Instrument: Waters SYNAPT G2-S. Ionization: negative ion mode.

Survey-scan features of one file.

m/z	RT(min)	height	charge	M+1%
518.816	12.53	3.1e2	-	-
381.177	12.53	2.9e2	-	-
836.689	12.53	2.5e2	-	-
774.541	12.53	2.4e2	-	-
705.808	12.53	2.4e2	-	-
129.020	12.53	1.8e2	-	-
327.128	12.59	4.3e2	-	-
209.080	12.59	4.3e2	-	-
422.829	12.59	3.0e2	-	-
384.191	12.59	3.0e2	-	-
214.967	12.59	2.8e2	-	-
111.009	12.59	2.8e2	-	-
101.941	12.59	2.2e2	-	-
399.179	12.64	1.6e3	1	29
644.763	12.64	3.8e2	-	-
269.047	12.64	3.5e2	-	-
128.035	12.64	2.8e2	-	-
236.962	12.64	2.6e2	-	-
263.131	12.64	2.6e2	-	-
407.175	12.64	2.5e2	-	-
576.776	12.64	2.5e2	-	-
805.586	12.64	2.3e2	-	-
293.011	12.64	2.3e2	-	-
154.997	12.64	2.2e2	-	-
145.050	12.64	2.1e2	-	-
337.030	12.64	2.0e2	-	-
790.763	12.72	6.6e2	-	-
144.046	12.72	5.8e2	-	-
353.142	12.72	5.5e2	-	-
341.004	12.72	4.9e2	-	-
196.024	12.72	4.8e2	-	-
441.252	12.72	3.9e2	-	-
206.989	12.72	3.2e2	-	-
262.978	12.72	2.8e2	-	-
172.942	12.72	2.8e2	-	-
684.733	12.72	2.1e2	-	-
689.834	12.72	2.0e2	-	-
355.158	12.78	1.7e3	-	-
233.973	12.78	1.1e3	-	-
381.173	12.78	5.4e2	-	-
560.801	12.78	4.5e2	-	-
265.938	12.78	3.0e2	-	-
308.961	12.78	2.9e2	-	-
266.994	12.78	2.9e2	-	-
253.049	12.78	2.2e2	-	-
768.707	12.78	2.2e2	-	-
383.189	12.86	9.7e2	-	-
356.160	12.86	6.9e2	-	-
406.853	12.86	5.6e2	-	-
285.116	12.86	4.3e2	-	-
212.986	12.86	2.8e2	-	-
114.934	12.86	2.3e2	-	-
340.865	12.86	2.2e2	-	-
252.979	12.86	2.2e2	-	-
151.001	12.86	1.9e2	-	-
338.867	12.92	4.5e2	-	-
341.141	12.92	4.2e2	-	-
684.744	12.92	3.5e2	-	-
197.992	12.92	3.4e2	-	-
518.820	12.92	3.0e2	-	-
204.982	12.92	2.1e2	-	-
367.159	12.92	2.0e2	-	-
257.048	12.92	1.6e2	-	-
136.892	13.00	1.3e3	-	-
600.779	13.00	5.7e2	-	-
142.996	13.00	3.7e2	-	-
237.035	13.00	2.3e2	-	-
213.015	13.06	8.4e2	-	-
138.019	13.06	5.1e2	-	-
149.024	13.06	3.9e2	-	-
218.987	13.06	3.4e2	-	-
726.725	13.06	3.3e2	-	-
431.193	13.06	2.9e2	-	-
154.947	13.06	2.6e2	-	-
279.123	13.11	4.1e2	-	-
228.980	13.11	2.7e2	-	-
265.874	13.11	2.2e2	-	-
512.926	13.11	2.2e2	-	-
134.865	13.19	2.4e3	-	-
132.868	13.19	1.5e3	-	-
435.206	13.19	1.4e3	-	-
626.789	13.19	9.7e2	-	-
136.862	13.19	8.1e2	-	-
628.790	13.19	7.0e2	-	-
752.730	13.19	6.4e2	-	-
309.174	13.19	5.6e2	-	-
642.762	13.19	5.0e2	-	-
360.973	13.19	4.6e2	-	-
796.710	13.19	3.6e2	-	-
434.856	13.19	3.6e2	-	-
485.281	13.19	3.1e2	-	-
348.895	13.25	3.3e3	-	-
500.844	13.25	2.9e3	-	-
652.793	13.25	2.7e3	1	14
804.741	13.25	2.6e3	-	-
144.924	13.25	2.0e3	-	-
584.805	13.25	1.8e3	-	-
736.753	13.25	1.7e3	-	-
196.947	13.25	1.2e3	-	-
280.908	13.25	1.2e3	-	-
694.779	13.25	1.1e3	-	-
668.767	13.25	9.4e2	-	-
474.843	13.25	9.3e2	-	-
322.893	13.25	9.0e2	-	-
778.738	13.25	8.7e2	-	-
820.720	13.25	8.5e2	-	-
764.763	13.25	7.6e2	-	-
364.870	13.25	7.2e2	-	-
128.959	13.25	6.6e2	-	-
145.924	13.25	6.2e2	-	-
558.802	13.25	6.2e2	-	-
696.776	13.25	5.9e2	-	-
712.748	13.25	5.8e2	-	-
621.847	13.25	5.7e2	-	-
600.770	13.25	5.4e2	-	-
476.838	13.25	5.1e2	-	-
822.718	13.25	5.1e2	-	-
738.751	13.25	5.0e2	-	-
266.933	13.25	4.6e2	-	-
664.826	13.25	4.5e2	-	-
778.517	13.25	4.4e2	-	-
596.884	13.25	3.7e2	-	-
670.765	13.25	3.3e2	-	-
602.781	13.25	3.0e2	-	-
706.806	13.33	1.7e3	-	-
830.754	13.33	1.3e3	-	-
470.896	13.33	1.2e3	-	-
762.766	13.33	1.2e3	-	-
846.728	13.33	1.1e3	-	-
102.957	13.33	1.1e3	-	-
689.838	13.33	9.7e2	-	-
390.881	13.33	9.7e2	-	-
832.750	13.33	8.3e2	-	-
764.805	13.33	8.2e2	-	-
365.237	13.33	6.7e2	-	-
780.736	13.33	6.3e2	-	-
805.625	13.33	5.9e2	-	-
612.812	13.33	5.1e2	-	-
265.148	13.33	5.0e2	-	-
680.801	13.33	4.7e2	-	-
673.322	13.39	3.2e3	1	47
306.918	13.39	2.2e3	-	-
526.855	13.39	1.6e3	-	-
289.974	13.39	1.6e3	-	-
573.182	13.39	1.5e3	-	-
674.858	13.39	1.1e3	-	-
224.002	13.39	8.8e2	-	-
417.241	13.39	8.8e2	-	-
124.007	13.39	8.6e2	-	-
114.989	13.39	5.0e2	-	-
187.942	13.47	2.7e3	-	-
190.928	13.47	2.0e3	-	-
231.932	13.47	1.4e3	-	-
437.222	13.47	1.4e3	-	-
102.933	13.47	1.2e3	-	-
437.268	13.47	8.7e2	-	-
146.923	13.47	5.8e2	-	-
194.905	13.53	2.3e3	-	-
146.939	13.53	1.2e3	-	-
344.152	13.53	8.6e2	-	-
360.149	13.53	7.7e2	-	-
191.919	13.53	5.9e2	-	-
235.909	13.53	4.4e2	-	-
326.842	13.53	3.4e2	-	-
285.943	13.53	2.9e2	-	-
232.976	13.59	1.8e3	-	-
152.895	13.59	1.2e3	-	-
296.617	13.59	1.1e3	-	-
117.929	13.59	9.6e2	-	-
129.976	13.59	9.6e2	-	-
254.958	13.59	7.0e2	-	-
191.020	13.59	6.6e2	-	-
214.966	13.59	6.3e2	-	-
136.863	13.59	6.2e2	-	-
499.177	13.59	4.8e2	-	-
193.899	13.59	4.1e2	-	-
114.934	13.59	3.9e2	-	-
122.033	13.59	3.8e2	-	-
237.888	13.59	3.7e2	-	-
371.881	13.59	3.3e2	-	-
188.987	13.59	2.4e2	-	-
184.876	13.67	2.2e3	-	-
164.927	13.67	1.9e3	-	-
168.989	13.67	1.6e3	-	-
215.002	13.67	1.5e3	-	-
160.018	13.67	1.5e3	-	-
230.997	13.67	1.4e3	-	-
186.856	13.67	1.4e3	-	-
321.043	13.67	1.4e3	-	-
411.978	13.67	1.1e3	-	-
187.007	13.67	1.1e3	-	-
154.896	13.67	1.1e3	-	-
277.952	13.67	1.1e3	-	-
378.011	13.67	9.8e2	-	-
186.874	13.67	7.5e2	-	-
277.002	13.67	7.0e2	-	-
166.925	13.67	6.4e2	-	-
179.035	13.67	5.7e2	-	-
153.019	13.67	5.4e2	-	-
245.012	13.67	4.9e2	-	-
